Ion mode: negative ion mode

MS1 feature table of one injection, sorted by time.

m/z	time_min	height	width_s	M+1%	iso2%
309.166	13.45	7.1e0	4	-	-
134.896	13.46	2.8e1	27	-	-
113.928	13.46	9.4e0	4	-	-
641.378	13.49	7.9e0	4	-	-
114.938	13.50	2.8e1	16	-	-
125.900	13.50	5.1e0	5	-	-
200.858	13.51	1.8e1	4	-	-
162.985	13.52	1.2e1	29	-	-
486.282	13.54	3.2e1	4	-	-
173.870	13.54	7.1e0	5	-	-
118.927	13.55	1.5e1	6	-	-
707.469	13.56	4.8e1	5	-	-
134.893	13.57	3.0e1	4	-	-
123.902	13.58	9.1e0	7	-	-
117.928	13.59	3.4e1	7	-	-
189.851	13.59	1.0e1	6	-	-
114.935	13.60	2.1e1	3	-	-
681.422	13.60	1.3e1	6	-	-
126.932	13.60	7.1e0	4	-	-
216.850	13.61	1.1e1	4	-	-
145.929	13.61	1.0e1	14	-	-
174.869	13.61	1.8e1	5	-	-
743.462	13.61	1.3e1	5	-	-
136.894	13.62	1.3e1	3	-	-
142.941	13.62	8.1e0	4	-	-
173.870	13.62	7.1e0	3	-	-
486.288	13.63	3.0e1	5	-	-
144.924	13.65	3.7e1	5	-	-
708.470	13.65	2.6e1	8	-	-
741.464	13.67	1.5e1	4	-	-
183.017	13.67	1.1e1	3	-	-
128.927	13.67	8.1e0	6	-	-
451.322	13.67	7.1e0	5	-	-
104.928	13.67	5.1e0	4	-	-
641.396	13.67	1.2e1	5	-	-
638.127	13.67	4.4e0	3	-	-
101.932	13.69	1.8e1	6	-	-
817.501	13.69	1.6e1	4	-	-
518.969	13.70	8.1e0	5	-	-
176.855	13.71	7.1e0	6	-	-
113.929	13.72	1.3e1	4	-	-
118.931	13.72	1.5e1	5	-	-
641.417	13.72	1.5e1	3	-	-
743.466	13.73	1.3e1	6	-	-
174.861	13.74	1.8e1	3	-	-
637.153	13.74	6.1e0	4	-	-
125.930	13.75	3.4e1	25	-	-
101.936	13.75	1.7e1	5	-	-
183.854	13.75	9.5e0	3	-	-
118.014	13.75	6.5e0	8	-	-
311.173	13.76	8.1e0	5	-	-
144.922	13.77	3.6e1	4	-	-
113.923	13.77	8.6e0	3	-	-
485.286	13.80	4.3e1	7	-	-
112.987	13.80	1.6e1	27	-	-
274.788	13.80	1.0e1	4	-	-
429.793	13.80	8.1e0	5	-	-
123.906	13.80	5.1e0	2	-	-
708.471	13.81	3.1e1	7	-	-
199.853	13.81	2.8e1	5	-	-
200.860	13.81	2.2e1	9	-	-
815.490	13.82	4.5e1	12	-	-
709.461	13.82	2.5e1	6	-	-
173.871	13.83	9.0e0	5	-	-
272.788	13.83	1.7e1	5	-	-
101.933	13.84	2.1e1	7	-	-
137.011	13.86	2.2e1	7	-	-
681.442	13.86	1.4e1	5	-	-
685.469	13.87	1.7e1	5	-	-
145.927	13.88	1.1e1	9	-	-
206.974	13.88	7.6e0	4	-	-
118.927	13.89	1.4e1	4	-	-
707.456	13.90	5.5e1	7	-	-
325.184	13.91	1.3e1	6	-	-
136.895	13.92	1.4e1	14	-	-
101.927	13.92	1.4e1	6	-	-
486.294	13.92	1.3e1	10	-	-
741.466	13.93	1.7e1	10	-	-
485.277	13.94	4.2e1	15	-	-
199.849	13.94	3.7e1	3	-	-
144.922	13.94	3.6e1	8	-	-
176.861	13.94	1.4e1	5	-	-
272.797	13.95	1.2e1	5	-	-
128.932	13.96	1.1e1	5	-	-
682.447	13.97	1.0e1	8	-	-
141.927	13.97	9.1e0	6	-	-
311.166	13.97	4.1e0	4	-	-
199.853	13.98	3.4e1	3	-	-
834.523	13.98	1.0e1	3	-	-
683.456	13.99	2.9e1	3	-	-
118.930	13.99	1.7e1	6	-	-
270.854	13.99	1.1e1	3	-	-
683.468	13.99	3.0e1	10	-	-
102.948	14.01	2.1e1	8	-	-
710.471	14.01	7.6e0	5	-	-
368.969	14.01	5.1e0	3	-	-
200.856	14.02	2.1e1	4	-	-
199.849	14.03	3.3e1	5	-	-
137.010	14.03	2.1e1	6	-	-
834.534	14.08	1.3e1	7	-	-
172.863	14.08	1.1e1	6	-	-
137.006	14.09	2.1e1	6	-	-
486.277	14.09	1.5e1	3	-	-
709.472	14.10	2.8e1	4	-	-
190.853	14.10	6.1e0	6	-	-
134.896	14.10	2.8e1	31	-	-
117.929	14.11	5.0e1	40	-	-
102.933	14.11	1.0e1	3	-	-
189.848	14.11	5.1e0	3	-	-
635.362	14.11	4.1e0	4	-	-
112.989	14.12	1.8e1	9	-	-
447.257	14.12	1.1e1	5	-	-
114.937	14.13	2.5e1	19	-	-
113.928	14.13	1.7e1	11	-	-
713.173	14.15	1.9e1	4	-	-
171.942	14.16	4.1e0	5	-	-
200.855	14.17	3.0e1	5	-	-
137.011	14.17	2.6e1	7	-	-
760.465	14.17	3.5e0	4	-	-
183.013	14.18	8.1e0	5	-	-
681.439	14.19	1.7e1	6	-	-
325.191	14.19	1.6e1	4	-	-
169.875	14.19	8.1e0	7	-	-
741.465	14.20	2.4e1	15	-	-
447.241	14.20	1.3e1	3	-	-
272.789	14.21	1.4e1	8	-	-
683.464	14.22	3.2e1	4	-	-
154.942	14.22	7.1e0	3	-	-
682.434	14.24	8.1e0	4	-	-
639.366	14.24	5.1e0	5	-	-
102.942	14.26	2.2e1	4	-	-
136.891	14.27	2.1e1	4	-	-
145.927	14.27	1.1e1	9	-	-
142.938	14.27	9.1e0	5	-	-
114.941	14.28	2.2e1	7	-	-
815.494	14.29	5.6e1	16	-	-
709.456	14.29	2.9e1	5	-	-
486.284	14.29	1.3e1	8	-	-
485.273	14.30	3.1e1	5	-	-
637.126	14.30	7.1e0	5	-	-
134.895	14.31	3.4e1	17	-	-
708.461	14.32	3.9e1	9	-	-
816.503	14.32	2.7e1	12	-	-
136.896	14.32	1.5e1	6	-	-
485.281	14.34	2.9e1	5	-	-
183.859	14.34	9.0e0	8	-	-
102.933	14.35	1.7e1	5	-	-
184.864	14.35	1.3e1	9	-	-
112.985	14.36	2.5e1	15	-	-
201.855	14.36	2.1e1	5	-	-
743.465	14.36	1.6e1	7	-	-
141.930	14.36	9.1e0	10	-	-
300.877	14.37	1.0e1	3	-	-
126.929	14.38	8.7e0	5	-	-
118.933	14.38	1.8e1	6	-	-
129.929	14.38	8.1e0	3	-	-
805.623	14.41	6.1e0	4	-	-
817.492	14.42	1.9e1	5	-	-
467.320	14.42	7.1e0	5	-	-
325.185	14.43	2.2e1	5	-	-
183.013	14.43	9.1e0	5	-	-
741.477	14.43	2.4e1	5	-	-
102.940	14.44	2.7e1	11	-	-
684.473	14.44	1.6e1	5	-	-
144.925	14.45	5.6e1	41	-	-
815.485	14.46	5.1e1	8	-	-
709.471	14.46	3.3e1	11	-	-
176.854	14.46	1.0e1	3	-	-
199.851	14.47	3.8e1	23	-	-
681.422	14.47	1.7e1	8	-	-
272.784	14.47	1.3e1	4	-	-
641.376	14.47	1.1e1	3	-	-
683.474	14.48	4.5e1	5	-	-
118.902	14.48	8.7e0	3	-	-
191.861	14.48	5.1e0	2	-	-
683.461	14.49	3.3e1	15	-	-
783.407	14.49	7.1e0	3	-	-
128.931	14.49	1.2e1	6	-	-
136.892	14.52	1.2e1	3	-	-
486.294	14.53	9.1e0	6	-	-
274.789	14.54	1.1e1	5	-	-
172.873	14.54	1.0e1	6	-	-
189.863	14.54	9.1e0	4	-	-
714.165	14.54	8.0e0	6	-	-
815.498	14.54	5.1e1	14	-	-
199.853	14.54	4.2e1	4	-	-
447.245	14.54	1.8e1	7	-	-
641.404	14.54	1.1e1	3	-	-
114.936	14.55	3.2e1	15	-	-
101.933	14.55	2.5e1	3	-	-
137.012	14.55	2.0e1	4	-	-
743.509	14.55	1.6e1	5	-	-
653.396	14.55	1.3e1	4	-	-
145.928	14.55	1.1e1	8	-	-
327.122	14.55	9.1e0	3	-	-
745.486	14.57	1.3e1	4	-	-
486.284	14.57	1.1e1	5	-	-
112.986	14.58	1.7e1	7	-	-
128.931	14.58	1.1e1	8	-	-
325.184	14.59	3.1e1	11	-	-
